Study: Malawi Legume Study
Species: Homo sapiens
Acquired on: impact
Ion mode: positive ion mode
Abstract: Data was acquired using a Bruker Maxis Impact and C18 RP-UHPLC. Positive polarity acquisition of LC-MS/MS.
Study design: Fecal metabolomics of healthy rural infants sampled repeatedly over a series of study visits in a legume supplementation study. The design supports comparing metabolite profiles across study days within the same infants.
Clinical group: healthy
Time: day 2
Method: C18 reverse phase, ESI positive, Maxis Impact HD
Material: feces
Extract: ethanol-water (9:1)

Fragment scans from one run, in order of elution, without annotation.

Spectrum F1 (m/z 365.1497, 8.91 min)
{90.977, 100}
{226.947, 57}
{158.962, 26}
{363.170, 26}
{304.982, 22}
{243.096, 20}
{82.945, 18}
{175.155, 17}
{337.198, 16}
{298.149, 16}
{147.016, 13}
{321.915, 12}
{363.091, 12}
{153.005, 11}
{159.964, 11}
{363.254, 11}
{155.109, 10}
{363.216, 10}

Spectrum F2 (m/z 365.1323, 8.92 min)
{365.136, 100}
{226.953, 16}
{90.977, 14}
{158.965, 13}
{184.882, 6}
{161.132, 4}
{306.100, 4}
{265.109, 4}
{296.914, 4}
{123.043, 4}
{175.012, 4}
{222.086, 4}
{168.037, 3}
{363.165, 3}
{231.065, 3}
{361.183, 3}
{163.076, 3}
{226.056, 3}
{121.058, 3}
{143.961, 3}
{244.092, 3}
{252.866, 3}

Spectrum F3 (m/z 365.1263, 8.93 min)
{90.977, 100}
{226.946, 53}
{189.119, 49}
{184.891, 36}
{158.934, 32}
{150.100, 31}
{158.968, 30}
{252.873, 29}
{298.916, 28}
{338.859, 26}
{152.006, 24}
{275.953, 24}
{305.012, 24}
{363.272, 24}
{319.111, 23}
{347.181, 23}
{348.164, 23}
{307.252, 22}
{333.098, 22}
{227.950, 21}
{243.961, 19}

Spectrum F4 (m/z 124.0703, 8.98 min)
{83.059, 100}

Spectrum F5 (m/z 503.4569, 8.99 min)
{503.453, 100}
{501.335, 46}
{107.966, 21}
{457.285, 17}
{167.078, 17}
{487.509, 16}
{166.026, 15}
{426.752, 15}
{257.137, 13}
{384.959, 13}
{127.081, 12}
{293.096, 12}
{323.681, 12}
{99.081, 12}
{417.230, 12}
{109.103, 12}
{185.889, 11}
{217.105, 11}
{322.894, 11}
{501.826, 11}
{323.995, 11}
{139.052, 10}

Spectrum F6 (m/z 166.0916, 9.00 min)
{124.087, 100}
{148.091, 7}
{84.045, 5}
{123.091, 5}
{149.085, 5}
{83.059, 4}
{125.078, 4}
{107.061, 4}
{123.066, 4}
{137.110, 3}
{121.082, 3}
{123.026, 3}
{121.980, 2}
{120.061, 2}
{126.074, 2}
{148.809, 2}
{126.056, 2}
{147.092, 2}
{76.054, 2}
{82.058, 2}
{108.057, 2}

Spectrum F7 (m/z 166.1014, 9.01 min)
{166.098, 100}
{124.086, 81}
{125.071, 8}
{84.043, 7}
{148.086, 7}
{107.060, 4}
{149.085, 3}
{124.040, 2}
{109.075, 2}
{81.040, 2}
{126.065, 2}
{150.058, 2}
{123.093, 2}
{82.027, 1}
{119.083, 1}
{151.012, 1}

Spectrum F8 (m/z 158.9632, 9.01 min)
{90.976, 100}
{123.115, 6}
{138.091, 6}
{98.034, 5}

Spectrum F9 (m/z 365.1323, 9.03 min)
{365.137, 100}
{226.953, 18}
{158.964, 12}
{90.976, 11}
{184.887, 4}
{363.240, 3}
{363.162, 3}
{85.026, 3}
{296.862, 2}
{356.295, 2}
{170.033, 2}
{168.035, 2}
{163.000, 2}
{193.047, 2}
{276.160, 2}
{349.337, 2}
{190.015, 2}
{80.942, 2}
{98.068, 2}
{296.970, 2}
{85.061, 2}
{173.021, 2}

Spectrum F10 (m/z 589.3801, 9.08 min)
{587.544, 100}
{589.386, 19}
{587.468, 8}
{352.892, 5}
{226.938, 5}
{184.887, 5}
{352.801, 4}
{350.805, 4}
{229.143, 4}
{240.106, 3}
{285.811, 3}
{218.916, 3}
{279.866, 3}
{586.414, 3}
{181.079, 3}
{256.978, 3}
{148.936, 2}
{337.108, 2}
{217.041, 2}
{421.851, 2}
{436.019, 2}
{541.097, 2}

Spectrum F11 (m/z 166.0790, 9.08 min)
{124.087, 100}
{148.086, 13}
{107.058, 6}
{81.042, 5}
{125.071, 4}
{84.045, 3}
{138.102, 3}
{150.072, 3}
{124.051, 2}
{123.070, 2}
{142.068, 2}
{148.111, 1}
{126.064, 1}
{149.069, 1}

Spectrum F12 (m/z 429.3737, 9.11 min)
{427.304, 100}
{226.950, 95}
{429.378, 95}
{90.975, 44}
{158.963, 32}
{165.090, 24}
{427.224, 21}
{281.319, 10}
{294.938, 10}
{152.149, 9}
{325.795, 9}
{358.961, 9}
{175.113, 9}
{284.034, 9}
{296.871, 9}
{191.107, 8}
{226.924, 8}
{227.952, 8}
{411.188, 8}
{105.000, 8}
{148.005, 8}
{187.096, 8}

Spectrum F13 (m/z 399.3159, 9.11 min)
{397.298, 100}
{263.956, 89}
{352.790, 67}
{397.198, 65}
{87.045, 54}
{284.809, 52}
{233.074, 51}
{95.088, 49}
{264.848, 49}
{184.797, 48}
{183.857, 46}
{185.132, 44}
{152.968, 41}
{228.936, 41}
{107.964, 38}
{230.985, 37}
{231.094, 37}
{260.084, 37}
{123.038, 35}
{213.986, 35}
{217.020, 35}
{137.051, 33}

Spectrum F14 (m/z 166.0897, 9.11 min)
{124.087, 100}
{125.075, 12}
{148.087, 10}
{123.090, 7}
{149.083, 7}
{81.045, 7}
{84.044, 4}
{107.065, 3}
{127.086, 3}
{83.060, 3}
{108.053, 3}
{121.075, 3}
{109.072, 2}
{81.031, 2}
{127.012, 2}
{150.066, 2}
{138.066, 2}
{155.204, 2}
{125.109, 2}

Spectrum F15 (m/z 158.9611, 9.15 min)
{90.976, 100}
{76.934, 5}
{121.966, 4}

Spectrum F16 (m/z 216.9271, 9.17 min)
{80.946, 100}
{112.090, 32}
{133.076, 30}
{215.129, 30}
{158.963, 26}
{159.093, 24}
{149.086, 23}
{90.976, 22}
{87.977, 21}
{82.943, 20}

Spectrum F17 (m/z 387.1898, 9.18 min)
{385.291, 100}
{385.264, 94}
{252.877, 66}
{183.065, 35}
{203.060, 28}
{90.976, 27}
{190.019, 27}
{320.869, 27}
{89.062, 25}
{148.117, 25}
{191.013, 25}
{255.113, 25}
{147.934, 24}
{213.077, 24}
{249.112, 24}
{218.922, 22}
{329.169, 22}
{126.026, 22}
{80.946, 21}
{82.949, 21}
{385.167, 20}
{216.924, 19}

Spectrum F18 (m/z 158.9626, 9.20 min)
{90.976, 100}
{74.937, 4}
{132.079, 4}

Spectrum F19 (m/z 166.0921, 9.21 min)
{124.086, 100}
{125.086, 7}
{148.086, 6}
{107.062, 4}
{111.079, 3}
{139.079, 3}
{113.032, 3}
{148.049, 3}
{124.061, 2}
{125.064, 2}
{126.057, 2}
{122.084, 2}
{150.065, 2}
{123.092, 2}
{131.049, 2}
{120.977, 2}

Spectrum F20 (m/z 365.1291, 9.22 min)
{90.975, 100}
{158.964, 88}
{80.948, 42}
{195.060, 42}
{298.867, 37}
{235.099, 36}
{363.247, 35}
{226.958, 34}
{363.114, 33}
{229.037, 32}
{161.022, 31}
{198.916, 31}
{228.963, 29}
{171.104, 27}
{320.860, 27}
{252.866, 26}
{298.951, 25}
{363.316, 25}
{362.689, 24}
{87.976, 23}
{184.894, 23}
{254.972, 23}

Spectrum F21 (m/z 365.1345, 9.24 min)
{365.137, 100}
{226.952, 15}
{158.965, 9}
{184.890, 6}
{90.976, 5}
{319.200, 4}
{190.016, 4}
{80.948, 3}
{319.030, 3}
{253.929, 3}
{361.967, 3}
{130.099, 3}
{321.295, 3}
{320.832, 3}
{363.148, 3}
{219.976, 3}
{324.090, 3}
{363.316, 3}
{243.085, 3}
{253.874, 2}
{336.250, 2}
{204.022, 2}

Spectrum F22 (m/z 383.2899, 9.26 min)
{381.121, 100}
{381.159, 83}
{215.976, 69}
{97.064, 59}
{177.086, 56}
{216.112, 56}
{338.371, 56}
{87.974, 51}
{164.110, 51}
{191.024, 51}
{170.033, 49}
{192.011, 47}
{326.975, 46}
{380.955, 42}
{197.075, 41}
{326.080, 41}
{135.076, 36}
{148.010, 34}
{216.927, 34}
{322.902, 34}
{165.002, 32}
{303.000, 32}

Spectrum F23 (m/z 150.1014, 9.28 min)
{150.103, 100}
{105.032, 12}
{91.053, 12}
{109.072, 10}
{84.081, 9}
{80.946, 6}
{132.044, 5}
{95.059, 5}
{110.080, 5}
{134.073, 5}
{108.053, 5}
{133.079, 5}

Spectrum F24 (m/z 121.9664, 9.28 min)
{121.966, 100}
{83.062, 6}

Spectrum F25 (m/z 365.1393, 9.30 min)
{365.136, 100}
{158.964, 15}
{226.952, 14}
{90.976, 7}
{184.887, 4}
{363.178, 4}
{140.067, 4}
{240.969, 3}
{349.203, 3}
{110.103, 3}
{158.934, 3}
{162.996, 3}
{340.041, 3}
{232.091, 3}
{307.096, 2}
{165.057, 2}
{170.026, 2}
{294.933, 2}
{352.857, 2}
{282.118, 2}
{226.285, 2}
{286.101, 2}

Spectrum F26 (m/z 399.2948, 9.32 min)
{312.835, 100}
{234.028, 98}
{298.164, 93}
{90.975, 79}
{226.790, 74}
{105.003, 72}
{137.106, 70}
{251.097, 70}
{309.165, 70}
{397.205, 67}
{147.017, 63}
{190.906, 63}
{121.103, 60}
{253.109, 58}
{359.235, 58}
{189.055, 56}
{226.949, 56}
{310.828, 56}
{340.168, 56}
{134.980, 53}
{238.109, 53}
{353.054, 53}

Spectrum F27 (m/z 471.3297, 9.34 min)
{471.332, 100}
{337.107, 20}
{200.950, 12}
{468.241, 11}
{90.979, 10}
{233.041, 10}
{469.239, 9}
{134.967, 8}
{120.990, 8}
{100.112, 8}
{469.041, 8}
{468.551, 8}
{339.149, 7}
{251.126, 7}
{80.061, 7}
{80.950, 7}
{193.044, 7}
{469.352, 7}
{165.014, 6}
{195.971, 6}
{411.198, 6}
{336.921, 6}

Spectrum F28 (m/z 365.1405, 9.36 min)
{365.135, 100}
{90.975, 18}
{226.950, 14}
{158.965, 9}
{252.873, 5}
{305.211, 4}
{177.118, 4}
{320.865, 4}
{239.030, 4}
{147.015, 3}
{283.296, 3}
{313.039, 3}
{237.108, 3}
{240.100, 3}
{307.157, 3}
{227.950, 3}
{156.997, 3}
{363.170, 3}
{179.075, 2}
{298.978, 2}
{303.209, 2}
{190.018, 2}

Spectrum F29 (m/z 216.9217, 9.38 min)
{90.977, 100}
{80.948, 99}
{149.091, 48}
{176.074, 32}
{200.106, 32}
{96.053, 29}
{136.095, 29}
{171.095, 27}
{174.100, 27}
{121.078, 24}
{132.084, 24}

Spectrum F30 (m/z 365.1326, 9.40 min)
{365.137, 100}
{90.976, 11}
{226.953, 9}
{158.965, 5}
{170.030, 3}
{227.955, 3}
{243.090, 3}
{307.161, 3}
{301.013, 3}
{344.983, 3}
{80.952, 2}
{184.887, 2}
{222.857, 2}
{268.128, 2}
{319.055, 2}
{363.206, 2}
{189.140, 2}
{190.864, 2}
{275.057, 2}
{229.276, 2}
{82.082, 2}
{159.963, 2}

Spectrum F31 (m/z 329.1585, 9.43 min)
{329.155, 100}
{90.975, 41}
{207.128, 16}
{191.009, 11}
{158.965, 11}
{183.065, 11}
{149.059, 8}
{124.085, 8}
{327.174, 7}
{193.014, 5}
{219.043, 4}
{241.142, 4}
{262.048, 4}
{309.135, 4}
{195.011, 4}
{258.010, 4}
{123.039, 4}
{160.978, 4}
{287.174, 4}
{236.893, 4}
{272.126, 4}
{127.110, 3}

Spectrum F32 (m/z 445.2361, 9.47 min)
{445.234, 100}
{443.334, 47}
{443.222, 24}
{399.246, 14}
{307.151, 9}
{311.925, 9}
{333.095, 9}
{331.947, 8}
{389.164, 8}
{183.061, 8}
{375.028, 8}
{148.009, 8}
{87.950, 7}
{316.098, 7}
{177.029, 7}
{329.159, 7}
{193.101, 6}
{195.970, 6}
{257.047, 6}
{387.215, 6}
{275.142, 6}
{359.176, 5}

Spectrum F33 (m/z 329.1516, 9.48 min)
{90.975, 100}
{327.182, 39}
{149.058, 32}
{283.154, 27}
{256.117, 21}
{163.007, 20}
{158.964, 18}
{164.057, 18}
{267.118, 18}
{181.126, 17}
{208.119, 17}
{86.992, 16}
{97.064, 16}
{207.124, 16}
{230.122, 16}
{97.014, 16}
{137.057, 16}
{295.231, 16}
{284.152, 15}
{159.969, 14}
{200.088, 14}
{263.937, 14}

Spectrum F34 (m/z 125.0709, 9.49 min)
{83.060, 100}
{85.039, 46}

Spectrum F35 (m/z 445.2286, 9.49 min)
{443.332, 100}
{399.237, 22}
{443.232, 13}
{390.166, 12}
{263.958, 11}
{391.395, 11}
{345.213, 10}
{242.098, 10}
{169.104, 9}
{333.111, 9}
{315.102, 9}
{180.067, 7}
{202.926, 7}
{233.150, 7}
{123.039, 7}
{345.124, 7}
{443.426, 7}
{442.919, 6}
{95.088, 6}
{123.081, 6}
{323.302, 6}
{343.161, 6}

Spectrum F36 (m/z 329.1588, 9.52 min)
{329.157, 100}
{197.078, 21}
{90.976, 18}
{263.961, 12}
{207.131, 11}
{158.966, 11}
{149.062, 10}
{327.142, 9}
{191.010, 8}
{137.058, 8}
{327.186, 7}
{190.898, 6}
{327.249, 6}
{124.087, 5}
{125.072, 4}
{240.128, 4}
{288.136, 4}
{105.033, 4}
{190.066, 4}
{270.248, 4}
{282.812, 4}
{148.003, 4}

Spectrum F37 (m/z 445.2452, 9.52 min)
{443.334, 100}
{443.226, 41}
{389.169, 35}
{399.229, 19}
{123.040, 17}
{379.160, 16}
{226.948, 15}
{295.116, 14}
{228.110, 13}
{290.118, 13}
{168.042, 13}
{193.108, 12}
{193.986, 12}
{233.017, 12}
{310.903, 12}
{225.137, 11}
{323.328, 11}
{343.162, 11}
{443.147, 11}
{75.033, 11}
{99.044, 10}
{263.951, 10}

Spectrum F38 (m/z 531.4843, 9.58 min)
{531.485, 100}
{226.949, 15}
{158.964, 5}
{529.357, 3}
{529.416, 3}
{101.074, 2}
{216.922, 2}
{362.927, 2}
{529.311, 2}
{272.135, 2}
{190.023, 2}
{510.518, 2}
{325.947, 2}
{263.963, 1}
{507.545, 1}
{256.928, 1}
{196.967, 1}
{484.848, 1}
{403.870, 1}
{416.967, 1}
{192.079, 1}
{195.975, 1}

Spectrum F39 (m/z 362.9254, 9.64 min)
{226.952, 100}
{90.977, 64}
{158.965, 28}
{231.950, 12}
{361.139, 12}
{266.112, 10}
{297.175, 9}
{323.769, 9}
{295.901, 9}
{155.003, 8}
{198.020, 7}
{95.083, 7}
{268.224, 7}
{162.011, 7}
{219.010, 7}
{259.114, 7}
{307.144, 7}
{263.122, 6}
{82.935, 6}
{137.059, 6}
{209.079, 6}
{315.174, 6}

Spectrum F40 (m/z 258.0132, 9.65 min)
{90.976, 100}
{190.020, 36}
{191.013, 20}
{108.987, 16}
{190.910, 14}
{105.004, 14}
{174.105, 11}
{147.014, 10}
{210.976, 10}
{176.116, 9}
{213.050, 9}
{171.997, 8}
{240.274, 8}
{87.975, 7}
{219.073, 7}
{213.011, 7}
{187.087, 6}
{189.113, 6}
{217.101, 6}
{173.084, 5}

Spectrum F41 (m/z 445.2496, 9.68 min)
{443.335, 100}
{195.966, 29}
{331.956, 27}
{179.069, 21}
{443.230, 20}
{83.062, 16}
{213.982, 16}
{107.966, 15}
{165.097, 13}
{369.205, 13}
{311.123, 13}
{82.947, 12}
{263.963, 12}
{371.172, 12}
{417.238, 12}
{80.950, 11}
{262.027, 10}
{342.208, 10}
{405.045, 10}
{105.006, 10}
{443.003, 10}
{164.028, 9}

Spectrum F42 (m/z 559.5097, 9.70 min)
{226.953, 100}
{557.333, 51}
{254.062, 47}
{557.298, 47}
{556.403, 45}
{511.970, 40}
{284.289, 38}
{545.302, 38}
{557.525, 38}
{513.379, 37}
{557.259, 36}
{538.520, 33}
{119.012, 32}
{208.959, 32}
{361.264, 32}
{85.104, 30}
{205.805, 30}
{195.965, 30}
{350.995, 30}
{123.042, 29}
{237.007, 29}
{551.506, 29}

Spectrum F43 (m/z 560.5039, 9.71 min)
{560.511, 100}
{337.103, 15}
{87.047, 12}
{515.341, 11}
{357.134, 8}
{360.991, 8}
{387.879, 8}
{277.021, 8}
{557.360, 7}
{101.069, 7}
{206.137, 7}
{557.289, 7}
{286.999, 7}
{415.041, 7}
{558.521, 7}
{558.752, 7}
{179.181, 6}
{357.023, 6}
{365.926, 6}
{258.007, 6}
{267.159, 6}
{325.948, 6}

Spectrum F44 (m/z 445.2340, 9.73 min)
{445.237, 100}
{443.338, 93}
{443.224, 20}
{263.957, 19}
{399.237, 15}
{90.976, 14}
{226.948, 13}
{331.948, 11}
{389.166, 10}
{158.968, 9}
{259.029, 8}
{442.340, 8}
{333.101, 8}
{235.969, 7}
{213.982, 7}
{309.274, 6}
{176.051, 6}
{195.962, 6}
{121.960, 6}
{309.090, 5}
{311.144, 5}
{200.049, 5}

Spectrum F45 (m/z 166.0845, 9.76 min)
{124.086, 100}
{125.086, 8}
{83.059, 6}
{125.067, 4}
{125.051, 3}
{84.046, 3}
{149.070, 2}
{148.088, 2}
{111.069, 2}
{108.066, 2}
{123.993, 2}
{109.141, 2}
{123.054, 2}
{121.972, 2}
{107.061, 2}

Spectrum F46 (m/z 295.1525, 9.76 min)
{90.976, 100}
{226.950, 51}
{158.963, 47}
{295.152, 17}
{161.973, 9}
{276.980, 9}
{203.092, 9}
{226.900, 9}
{123.035, 7}
{209.079, 7}
{255.120, 6}
{237.115, 6}
{271.164, 5}
{254.144, 5}
{161.015, 4}

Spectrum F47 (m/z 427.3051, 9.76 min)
{427.304, 100}
{425.218, 16}
{226.947, 15}
{237.113, 14}
{425.451, 12}
{372.163, 9}
{425.157, 8}
{241.067, 8}
{152.009, 7}
{425.250, 7}
{90.976, 6}
{222.078, 6}
{190.904, 6}
{261.926, 6}
{193.058, 5}
{170.020, 5}
{270.889, 5}
{359.162, 5}
{425.397, 5}
{90.966, 5}
{173.058, 4}
{183.141, 4}

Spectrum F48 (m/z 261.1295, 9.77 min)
{261.128, 100}
{126.029, 17}
{175.117, 9}
{138.096, 8}
{259.097, 8}
{125.058, 7}
{191.974, 7}
{137.133, 7}
{145.073, 7}
{177.081, 7}
{193.014, 6}
{202.108, 6}
{205.086, 6}
{148.185, 6}

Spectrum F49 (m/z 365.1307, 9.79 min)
{365.135, 100}
{90.977, 20}
{226.950, 13}
{363.244, 4}
{158.958, 4}
{184.885, 3}
{363.158, 3}
{334.048, 3}
{235.965, 2}
{234.972, 2}
{271.257, 2}
{326.887, 2}
{303.033, 2}
{128.957, 2}
{218.910, 2}
{227.946, 2}
{167.024, 2}
{251.125, 2}
{126.025, 2}
{209.076, 2}
{295.087, 2}
{128.980, 2}

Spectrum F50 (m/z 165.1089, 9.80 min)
{124.087, 100}
{165.110, 56}
{148.087, 32}
{124.065, 16}
{84.046, 10}
{82.062, 7}
{83.059, 6}
{125.081, 6}
{122.071, 5}
{148.110, 4}
{107.060, 4}
{85.047, 4}
{125.061, 3}

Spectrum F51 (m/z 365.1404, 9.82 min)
{365.136, 100}
{90.976, 28}
{226.952, 24}
{158.963, 6}
{181.089, 4}
{363.180, 3}
{307.118, 3}
{169.007, 3}
{280.128, 3}
{104.983, 2}
{363.148, 2}
{122.057, 2}
{137.063, 2}
{213.102, 2}
{226.920, 2}
{328.229, 2}
{248.106, 2}
{295.168, 2}
{139.066, 2}
{152.963, 2}
{197.976, 2}
{297.124, 2}

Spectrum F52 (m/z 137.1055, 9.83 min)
{137.107, 100}
{122.071, 13}
{97.077, 6}
{91.052, 5}

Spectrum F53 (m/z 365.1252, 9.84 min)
{158.963, 100}
{90.977, 74}
{226.947, 59}
{153.851, 18}
{118.877, 16}
{104.007, 16}
{293.137, 16}
{363.238, 15}
{252.873, 13}
{184.888, 11}
{305.165, 10}
{90.937, 10}
{349.198, 10}
{363.174, 10}
{185.891, 9}
{123.040, 9}
{147.016, 9}
{162.998, 9}
{191.086, 8}
{193.083, 8}
{219.095, 8}
{363.140, 8}

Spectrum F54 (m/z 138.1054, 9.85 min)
{137.107, 100}
{138.103, 85}
{137.078, 14}

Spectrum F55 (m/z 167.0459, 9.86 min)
{124.086, 100}
{125.088, 11}
{84.047, 4}
{151.015, 3}
{85.033, 2}
{151.088, 2}
{123.091, 2}
{82.024, 2}
{107.086, 2}
{81.043, 2}
{152.018, 2}
{126.072, 1}
{109.077, 1}

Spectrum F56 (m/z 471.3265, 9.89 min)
{471.332, 100}
{337.104, 18}
{233.025, 9}
{90.976, 9}
{295.890, 8}
{427.283, 7}
{190.024, 7}
{426.912, 6}
{100.105, 6}
{264.250, 6}
{190.905, 6}
{269.040, 6}
{200.950, 5}
{183.062, 5}
{239.095, 5}
{289.067, 5}
{367.177, 5}
{183.900, 5}
{302.141, 5}
{169.035, 5}
{178.970, 5}
{259.009, 5}

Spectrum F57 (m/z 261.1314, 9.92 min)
{261.130, 100}
{126.028, 26}
{90.977, 24}
{158.961, 7}
{91.977, 5}
{245.884, 5}
{135.100, 5}
{259.098, 4}
{125.072, 3}
{135.004, 3}
{192.059, 3}

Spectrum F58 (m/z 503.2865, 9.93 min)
{503.284, 100}
{233.029, 13}
{501.313, 10}
{501.252, 10}
{501.377, 9}
{289.101, 7}
{170.032, 7}
{320.876, 7}
{391.924, 7}
{457.262, 7}
{298.979, 6}
{169.034, 6}
{426.216, 6}
{195.974, 5}
{337.107, 5}
{355.245, 5}
{301.020, 5}
{455.872, 5}
{195.107, 5}
{271.124, 5}
{369.191, 5}
{90.975, 5}

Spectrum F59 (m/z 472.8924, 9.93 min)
{471.328, 100}
{295.902, 14}
{268.966, 13}
{135.000, 12}
{471.234, 10}
{377.962, 8}
{336.934, 8}
{191.013, 8}
{161.094, 8}
{205.787, 7}
{311.156, 7}
{169.042, 7}
{277.140, 7}
{384.185, 7}
{324.950, 7}
{457.120, 7}
{176.987, 6}
{336.981, 6}
{148.012, 6}
{338.093, 6}
{415.217, 6}
{470.789, 6}

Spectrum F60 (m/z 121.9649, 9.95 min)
{121.965, 100}
{95.060, 9}
{83.060, 8}
